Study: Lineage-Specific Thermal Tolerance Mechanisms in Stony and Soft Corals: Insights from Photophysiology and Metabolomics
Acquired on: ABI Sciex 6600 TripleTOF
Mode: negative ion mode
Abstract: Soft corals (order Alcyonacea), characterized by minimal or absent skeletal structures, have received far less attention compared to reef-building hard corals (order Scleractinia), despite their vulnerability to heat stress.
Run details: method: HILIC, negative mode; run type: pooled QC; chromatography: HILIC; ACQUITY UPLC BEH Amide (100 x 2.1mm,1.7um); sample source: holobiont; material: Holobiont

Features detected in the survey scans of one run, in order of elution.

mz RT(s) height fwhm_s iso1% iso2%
339.903 580 6.5e3 13 - -
337.903 581 1.3e4 23 - -
172.958 583 3.0e4 54 - -
154.947 583 3.0e4 15 - -
292.891 583 1.2e4 9 18 17
136.936 583 1.0e4 54 - -
166.983 583 4.6e3 69 11 -
155.946 583 4.0e3 9 - -
174.954 583 3.8e3 82 - -
313.930 583 3.8e3 8 - -
173.957 583 3.5e3 12 - -
233.924 583 2.8e3 9 - -
156.944 583 2.6e3 68 - -
196.994 584 3.8e3 10 - -
232.924 584 1.8e4 12 - -
310.901 584 3.8e3 10 - -
234.921 584 2.5e3 54 - -
286.912 586 2.9e3 12 16 48
274.881 586 2.7e3 19 - -
560.874 586 3.7e3 27 - -
208.934 588 3.5e3 12 - -
194.906 589 3.0e4 112 - -
396.864 589 4.7e3 18 23 -
195.905 589 4.4e3 121 - -
273.884 589 2.3e3 95 - -
336.898 595 1.8e4 24 - -
318.889 596 2.3e3 17 - -
335.901 598 4.0e3 22 - -
358.880 598 4.3e3 19 24 -
300.968 600 3.7e3 20 23 -
272.883 601 1.0e4 76 - -
440.871 605 4.6e3 22 - -
340.923 605 2.3e3 7 - -
318.889 606 2.3e3 6 - -
256.234 608 2.6e3 2 - -
316.886 613 2.6e3 5 - -
258.921 615 1.7e4 57 - -
465.882 615 2.2e3 3 - -
339.927 616 1.6e4 51 22 17
257.925 616 5.0e3 48 - -
380.905 616 4.6e3 30 28 -
338.930 616 3.8e3 13 - -
316.890 616 3.8e3 3 - -
259.921 616 3.4e3 47 - -
357.937 616 3.2e3 7 22 25
330.919 616 2.3e3 4 - -
379.908 616 2.1e3 4 - -
312.908 616 2.1e3 4 - -
276.932 616 2.1e3 3 - -
560.873 620 2.6e3 10 - -
260.918 620 2.5e3 23 - -
465.879 620 2.1e3 18 - -
249.727 621 5.4e3 6 - -
249.758 621 4.5e3 9 - -
343.898 622 3.7e3 10 17 -
232.924 623 3.2e3 18 - -
280.902 630 2.6e3 24 - -
337.902 630 2.5e3 16 - -
198.954 630 2.3e3 32 - -
318.891 632 2.2e3 5 - -
60.993 635 1.3e4 58 - -
188.939 639 2.3e3 18 - -
293.176 662 2.3e3 19 - -
316.890 663 5.5e3 21 - -
267.146 666 4.6e3 17 - -
267.142 676 3.2e3 3 - -
239.062 693 2.2e3 10 - -
96.960 708 5.6e3 1 - -
96.960 713 8.3e3 2 - -
316.919 717 2.4e3 10 - -
